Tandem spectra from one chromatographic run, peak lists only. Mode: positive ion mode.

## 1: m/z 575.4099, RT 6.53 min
M/Z,INTENSITY
89.058,12.3
173.094,9.2
190.164,9.5
193.083,11.7
213.114,8.6
214.113,8.6
223.120,13.5
327.251,9.5
335.181,10.4
338.228,10.7
357.225,8.6
394.249,9.8
431.207,10.4
432.722,10.1
473.253,8.9
530.354,8.9
573.389,10.1
575.414,100.0

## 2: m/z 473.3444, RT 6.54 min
M/Z,INTENSITY
95.049,15.7
119.083,12.3
121.106,14.6
133.088,18.4
179.114,11.5
196.044,11.9
198.082,12.3
205.089,12.6
228.145,13.0
248.169,13.8
274.244,15.3
287.112,12.6
367.155,12.3
374.217,13.0
428.770,14.6
470.316,14.9
471.328,16.1
473.342,100.0

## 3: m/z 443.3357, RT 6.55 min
M/Z,INTENSITY
85.100,12.0
109.074,10.2
109.103,13.5
125.059,9.8
126.063,10.9
175.109,13.8
181.126,13.5
215.142,12.0
236.134,11.3
249.221,12.0
289.144,9.8
298.149,9.5
365.281,14.6
392.330,9.5
398.241,13.8
426.315,10.5
441.279,10.9
443.333,100.0

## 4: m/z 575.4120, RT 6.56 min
M/Z,INTENSITY
137.138,5.0
161.102,4.2
174.101,4.2
178.110,4.8
220.145,5.7
227.126,4.5
261.224,6.6
284.241,4.2
290.150,4.1
353.276,4.7
359.075,5.1
385.152,4.8
391.198,4.4
425.300,4.5
554.160,4.5
573.341,6.1
573.396,7.2
575.415,100.0

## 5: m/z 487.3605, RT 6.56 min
M/Z,INTENSITY
85.104,9.1
127.143,8.9
137.047,7.9
161.087,7.9
163.120,7.9
208.143,9.1
222.130,11.7
266.185,8.1
275.165,9.1
291.192,8.1
312.108,7.6
355.709,8.9
373.235,7.9
451.356,8.4
454.357,7.4
475.173,7.6
485.351,14.0
487.360,100.0

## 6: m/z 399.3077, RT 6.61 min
M/Z,INTENSITY
96.087,8.7
97.105,6.6
124.105,5.7
130.124,5.9
135.117,6.1
147.089,7.1
160.983,5.7
174.990,5.5
178.115,5.9
184.070,8.9
193.183,6.1
196.147,6.1
209.080,16.4
215.022,5.5
382.335,5.7
397.206,10.5
397.299,6.6
399.310,100.0

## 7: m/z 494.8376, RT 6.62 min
M/Z,INTENSITY
85.100,54.2
125.168,62.7
133.086,100.0
177.105,52.5
188.101,54.2
271.257,54.2
276.150,52.5
283.180,59.3
296.161,57.6
323.253,61.0
355.243,52.5
373.208,57.6
377.216,62.7
443.198,50.8
477.276,50.8
478.334,86.4
486.316,57.6
493.336,59.3

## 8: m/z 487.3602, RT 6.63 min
M/Z,INTENSITY
89.049,5.4
99.073,4.4
109.086,4.6
133.085,5.3
185.078,4.8
199.134,4.4
207.115,4.5
267.121,5.6
298.276,4.1
299.167,3.9
334.167,4.0
401.258,3.9
425.304,4.3
451.224,4.9
461.263,4.9
475.307,3.8
485.364,5.1
487.358,100.0

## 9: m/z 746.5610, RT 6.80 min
M/Z,INTENSITY
99.079,15.0
119.085,30.1
126.059,16.3
133.083,14.6
151.121,12.9
174.099,15.5
175.097,14.2
217.157,14.6
261.147,14.6
307.178,13.7
391.231,14.6
409.305,13.3
472.291,13.3
517.345,13.7
521.328,16.3
643.878,15.0
743.464,15.0
746.560,100.0

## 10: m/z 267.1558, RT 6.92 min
M/Z,INTENSITY
101.063,27.3
148.088,17.9
181.159,17.9
267.156,100.0

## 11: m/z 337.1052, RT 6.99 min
M/Z,INTENSITY
109.097,6.8
151.082,11.1
167.038,6.5
177.166,9.7
227.187,8.2
236.829,7.9
264.171,7.2
267.161,9.7
273.250,5.4
291.186,9.7
297.036,9.0
319.224,6.8
320.299,7.9
328.705,11.1
331.009,9.0
335.180,9.3
335.261,6.1
337.105,100.0

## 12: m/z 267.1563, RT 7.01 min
M/Z,INTENSITY
139.111,14.7
195.214,23.8
209.118,14.0
233.065,14.7
267.155,100.0

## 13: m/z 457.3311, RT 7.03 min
M/Z,INTENSITY
85.065,72.5
85.100,85.0
111.044,75.0
125.094,85.0
135.040,97.5
149.086,85.0
149.156,72.5
164.160,70.0
179.188,100.0
192.182,72.5
220.095,70.0
227.159,72.5
247.128,90.0
297.122,72.5
413.311,77.5
420.056,75.0
423.290,72.5
455.225,75.0

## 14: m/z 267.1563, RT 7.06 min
M/Z,INTENSITY
96.040,18.3
132.090,26.1
147.889,9.6
193.117,30.4
220.101,46.9
221.148,22.6
249.221,19.1
250.181,29.6
251.209,17.4
267.157,100.0

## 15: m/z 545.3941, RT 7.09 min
M/Z,INTENSITY
81.031,15.6
115.082,17.1
117.090,15.1
133.101,15.1
175.133,31.2
189.163,15.6
193.116,15.6
197.083,15.6
217.154,15.6
233.114,14.1
237.074,17.6
245.138,19.1
265.116,15.6
367.303,14.1
526.369,16.1
542.326,15.1
543.399,19.1
545.398,100.0

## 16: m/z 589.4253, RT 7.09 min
M/Z,INTENSITY
95.086,32.2
139.118,33.1
174.104,23.7
189.119,24.6
219.133,22.9
257.181,22.9
310.892,29.7
318.231,24.6
353.280,27.1
428.316,25.4
486.255,27.1
493.351,24.6
546.904,24.6
561.293,28.8
572.364,23.7
573.302,29.7
587.342,28.8
589.426,100.0

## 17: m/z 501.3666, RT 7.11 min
M/Z,INTENSITY
95.047,33.3
110.064,41.7
187.147,36.1
195.028,37.5
196.106,34.7
209.110,40.3
288.017,34.7
307.147,37.5
312.950,33.3
411.331,33.3
439.187,36.1
463.307,43.1
481.372,34.7
482.298,34.7
483.333,44.4
498.376,54.2
499.177,33.3
499.371,100.0

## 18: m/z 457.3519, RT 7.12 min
M/Z,INTENSITY
101.069,16.4
133.087,27.9
174.022,20.0
191.066,17.9
191.113,19.3
209.135,17.1
227.153,20.7
241.154,19.3
329.253,20.7
348.260,22.9
371.188,20.0
403.156,17.1
413.340,18.6
414.758,19.3
423.340,17.9
425.153,20.0
435.177,18.6
457.349,100.0

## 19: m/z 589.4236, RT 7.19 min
M/Z,INTENSITY
110.068,7.8
111.118,8.5
139.114,6.6
198.010,8.0
227.094,6.8
227.130,7.3
262.178,6.6
317.178,6.4
324.150,5.9
393.182,6.4
411.364,6.1
413.337,5.9
415.206,5.9
471.265,6.1
491.368,5.9
534.104,9.7
587.405,12.3
589.428,100.0

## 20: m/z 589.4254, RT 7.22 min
M/Z,INTENSITY
107.088,12.3
149.083,9.0
231.175,9.0
260.243,9.7
261.073,10.7
261.096,10.3
269.023,9.3
318.111,11.7
318.178,15.0
329.152,9.3
348.126,10.3
383.294,10.3
411.361,49.7
412.362,13.3
429.364,11.3
457.768,10.7
526.367,11.0
589.425,100.0

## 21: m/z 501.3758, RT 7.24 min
M/Z,INTENSITY
95.047,9.2
97.063,7.4
137.061,8.1
167.102,8.8
169.015,12.0
180.952,8.8
240.240,10.6
241.108,9.9
313.105,12.0
313.277,11.3
341.304,11.6
387.179,9.2
410.729,7.7
459.239,12.0
482.097,8.5
486.383,9.5
499.355,14.8
501.376,100.0

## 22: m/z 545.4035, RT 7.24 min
M/Z,INTENSITY
163.108,15.4
217.251,18.1
224.027,28.2
252.188,15.4
279.247,18.8
347.198,20.1
361.256,17.4
375.250,18.1
383.278,19.5
400.227,22.1
401.143,16.1
417.037,16.8
418.242,18.8
422.345,20.8
488.762,20.1
501.363,16.8
543.393,16.8
545.398,100.0

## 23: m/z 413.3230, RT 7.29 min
M/Z,INTENSITY
97.063,15.6
125.099,12.6
175.059,11.6
184.075,14.6
195.005,11.1
227.060,9.0
227.132,11.6
228.129,13.1
244.210,9.5
252.188,17.6
256.080,12.1
257.209,13.1
271.126,14.6
285.067,11.1
299.288,10.1
382.195,11.6
408.934,9.5
413.323,100.0

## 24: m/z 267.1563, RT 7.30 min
M/Z,INTENSITY
125.063,21.2
167.004,10.9
190.109,25.5
228.232,14.6
249.148,16.1
267.155,100.0

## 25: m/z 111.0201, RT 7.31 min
M/Z,INTENSITY
79.018,100.0
97.952,61.5

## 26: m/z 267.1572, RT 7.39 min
M/Z,INTENSITY
135.082,21.0
177.160,9.4
207.185,15.2
209.061,8.0
224.147,12.3
226.254,15.9
249.140,15.2
249.879,23.9
267.157,100.0

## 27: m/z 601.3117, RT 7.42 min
M/Z,INTENSITY
127.076,10.1
171.108,7.6
177.030,6.8
259.030,10.9
260.036,6.4
287.088,8.1
315.095,33.1
315.144,7.4
316.095,10.5
471.176,11.0
486.734,6.2
499.249,7.9
500.257,8.5
501.287,6.2
527.241,36.6
545.243,11.8
599.417,8.3
601.310,100.0

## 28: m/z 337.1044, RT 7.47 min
M/Z,INTENSITY
99.087,13.1
101.055,10.5
111.118,5.2
137.956,3.9
175.109,15.0
199.155,15.7
215.006,11.8
255.116,9.8
255.953,15.7
264.988,7.8
298.122,19.0
334.704,3.9
335.141,13.7
335.185,19.0
337.106,100.0

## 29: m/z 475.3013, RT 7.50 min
M/Z,INTENSITY
135.119,21.2
185.107,21.2
190.953,25.8
194.203,27.3
227.237,23.5
251.046,57.6
252.054,19.7
307.108,64.4
308.116,19.7
337.273,22.0
363.168,100.0
418.409,19.7
419.240,45.5
420.236,25.0
438.359,25.8
454.349,24.2
473.322,23.5
475.306,41.7

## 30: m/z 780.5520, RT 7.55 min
M/Z,INTENSITY
127.112,31.4
195.100,29.1
204.018,44.2
219.045,32.5
225.096,34.9
235.143,41.8
255.208,31.4
269.117,31.4
293.044,32.5
297.256,32.5
324.195,31.4
361.165,31.4
421.236,33.7
481.188,32.5
577.408,31.4
651.429,43.0
728.902,38.4
780.545,100.0

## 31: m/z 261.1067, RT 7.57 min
M/Z,INTENSITY
153.120,100.0
170.986,77.3
192.077,100.0
219.877,86.4
254.893,81.9

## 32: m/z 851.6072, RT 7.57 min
M/Z,INTENSITY
113.059,3.9
184.073,7.0
269.130,4.5
279.993,4.4
281.160,4.5
287.183,4.1
361.113,4.8
405.146,3.9
535.351,4.5
551.296,5.0
573.010,4.2
587.342,3.9
594.565,4.4
745.954,5.3
813.577,3.9
849.561,4.8
850.067,5.5
851.607,100.0

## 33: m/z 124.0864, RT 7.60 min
M/Z,INTENSITY
82.022,28.7
89.949,21.3
124.087,100.0

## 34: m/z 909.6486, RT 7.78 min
M/Z,INTENSITY
134.063,4.0
173.128,5.2
173.149,4.3
297.228,3.3
379.215,3.4
441.221,3.9
445.276,3.5
496.368,3.4
503.367,4.4
780.007,3.7
838.576,5.1
878.580,3.4
905.686,3.7
906.657,3.3
906.703,6.7
907.515,3.8
907.719,3.4
909.646,100.0

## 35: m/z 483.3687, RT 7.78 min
M/Z,INTENSITY
96.087,15.4
97.101,21.8
126.097,19.2
189.111,19.2
207.093,19.9
227.129,19.2
239.242,17.9
257.248,17.9
298.132,22.4
325.276,16.7
407.076,23.7
423.495,19.2
431.173,19.2
437.236,20.5
467.392,18.6
474.219,23.7
480.305,16.0
483.369,100.0

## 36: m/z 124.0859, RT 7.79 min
M/Z,INTENSITY
123.093,10.1
124.039,15.2
124.087,100.0

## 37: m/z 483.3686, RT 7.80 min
M/Z,INTENSITY
97.103,22.8
115.082,8.6
115.110,10.7
172.120,12.8
189.086,10.0
189.112,8.3
200.139,8.6
230.113,10.7
239.241,8.0
250.200,8.0
251.149,11.4
253.125,8.3
352.229,8.3
441.376,12.5
445.377,15.6
464.392,8.0
466.333,10.4
483.368,100.0

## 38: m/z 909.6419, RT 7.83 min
M/Z,INTENSITY
247.176,13.9
251.162,12.4
281.130,13.9
310.924,12.4
319.188,17.2
320.114,16.3
337.105,12.4
357.210,13.4
364.226,12.9
388.073,12.9
467.323,13.9
495.331,16.3
637.417,12.4
877.284,13.4
901.204,16.7
904.417,13.9
907.541,17.2
909.650,100.0

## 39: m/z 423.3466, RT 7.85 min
M/Z,INTENSITY
141.042,15.9
149.132,20.3
173.094,14.5
203.069,10.1
233.187,14.5
234.155,18.8
239.811,15.2
275.023,9.4
279.077,21.7
328.950,4.3
375.281,15.9
376.818,21.0
376.996,12.3
381.359,21.0
387.689,20.3
409.265,14.5
421.282,18.1
423.346,100.0

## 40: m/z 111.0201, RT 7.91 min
M/Z,INTENSITY
85.933,25.0
88.005,70.5
97.015,70.5
101.007,72.7
106.014,31.8
109.019,100.0
111.019,77.3

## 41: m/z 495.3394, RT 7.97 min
M/Z,INTENSITY
81.033,21.5
115.112,57.7
168.121,20.0
174.102,27.4
193.081,24.4
251.190,22.2
268.298,17.8
270.278,23.0
270.311,18.5
272.171,19.3
308.247,25.2
361.158,17.8
376.239,26.7
453.329,18.5
485.352,22.2
493.228,18.5
493.353,37.0
495.341,100.0

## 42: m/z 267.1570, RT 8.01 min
M/Z,INTENSITY
150.099,22.5
209.011,21.7
228.286,5.0
250.152,19.2
267.155,100.0

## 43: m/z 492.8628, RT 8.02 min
M/Z,INTENSITY
81.031,51.2
115.113,100.0
117.101,48.8
119.087,78.0
159.124,53.7
173.140,65.9
199.157,85.4
210.055,51.2
214.162,61.0
270.314,58.5
289.235,78.0
363.261,65.9
383.177,68.3
420.231,61.0
437.985,68.3
447.292,53.7
484.342,70.8
490.312,56.1

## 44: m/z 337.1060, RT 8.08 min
M/Z,INTENSITY
196.084,18.0
233.893,9.3
335.196,18.6
337.105,100.0

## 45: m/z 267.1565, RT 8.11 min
M/Z,INTENSITY
79.801,5.5
224.648,5.5
267.156,100.0

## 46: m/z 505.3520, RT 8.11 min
M/Z,INTENSITY
151.113,7.6
193.122,6.9
208.140,9.0
267.167,8.7
270.324,8.3
279.124,6.9
281.130,8.3
290.249,7.6
327.168,6.5
337.145,11.2
363.216,10.5
428.341,8.3
429.339,6.9
450.080,7.6
502.841,10.5
503.189,7.2
503.341,11.2
505.351,100.0

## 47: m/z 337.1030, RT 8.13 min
M/Z,INTENSITY
216.107,13.5
279.124,7.8
306.783,4.3
320.284,12.1
326.908,9.2
335.129,16.3
335.177,11.3
337.105,100.0

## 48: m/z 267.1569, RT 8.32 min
M/Z,INTENSITY
96.932,22.9
183.096,17.8
225.108,12.7
227.240,15.3
251.203,22.9
267.156,100.0

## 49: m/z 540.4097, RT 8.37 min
M/Z,INTENSITY
110.129,18.9
115.078,18.9
115.110,100.0
117.092,52.8
157.123,26.4
171.106,18.2
173.155,88.0
175.104,23.9
175.135,37.7
231.198,22.0
233.177,42.1
243.172,19.5
249.209,21.4
251.133,19.5
307.257,20.1
389.244,18.9
429.287,20.1
538.389,18.9

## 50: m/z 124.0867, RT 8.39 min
M/Z,INTENSITY
97.065,10.7
124.086,100.0

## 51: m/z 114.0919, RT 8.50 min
M/Z,INTENSITY
94.069,16.5
114.094,100.0

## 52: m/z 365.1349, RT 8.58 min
M/Z,INTENSITY
184.882,19.8
311.824,17.6
336.893,19.8
365.134,100.0

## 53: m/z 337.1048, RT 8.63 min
M/Z,INTENSITY
131.089,14.1
166.056,10.4
180.866,8.7
208.879,8.7
254.060,8.7
291.158,6.7
315.148,8.0
335.322,6.7
337.106,100.0

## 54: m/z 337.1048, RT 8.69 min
M/Z,INTENSITY
95.088,32.2
184.885,12.1
212.136,15.4
236.930,12.8
269.255,4.0
277.171,16.8
285.970,10.1
335.182,14.8
337.106,100.0

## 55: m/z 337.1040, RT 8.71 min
M/Z,INTENSITY
193.163,7.6
210.968,20.6
279.163,15.9
282.032,8.2
282.276,8.2
325.800,21.8
335.195,12.4
335.322,13.5
337.104,100.0

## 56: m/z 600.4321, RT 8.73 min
M/Z,INTENSITY
115.074,26.8
115.112,96.3
117.093,43.3
173.153,100.0
175.134,46.9
185.131,26.2
191.169,23.2
214.154,38.4
231.192,37.2
233.171,49.4
272.209,23.2
273.203,21.9
289.239,42.7
309.233,26.2
349.261,35.4
371.229,26.8
445.319,21.9
503.381,21.9

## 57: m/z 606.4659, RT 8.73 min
M/Z,INTENSITY
81.025,22.0
115.110,100.0
173.151,56.8
191.167,23.5
214.156,22.0
231.162,22.7
231.195,31.8
307.247,23.5
347.282,23.5
356.780,28.0
372.247,24.2
444.355,30.3
445.292,23.5
487.315,25.0
598.625,24.2
600.431,31.1
603.504,24.2
604.668,30.3

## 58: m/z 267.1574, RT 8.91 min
M/Z,INTENSITY
249.142,17.4
267.158,100.0

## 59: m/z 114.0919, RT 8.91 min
M/Z,INTENSITY
114.093,100.0
114.587,9.8

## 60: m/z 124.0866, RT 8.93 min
M/Z,INTENSITY
83.064,5.8
124.087,100.0

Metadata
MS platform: maXis
Study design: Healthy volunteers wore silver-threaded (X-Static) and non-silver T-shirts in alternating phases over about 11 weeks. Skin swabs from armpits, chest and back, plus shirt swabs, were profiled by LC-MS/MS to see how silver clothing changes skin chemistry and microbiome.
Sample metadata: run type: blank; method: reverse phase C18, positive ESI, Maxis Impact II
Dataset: Lululemon clothes study
Tags: clothes, beauty
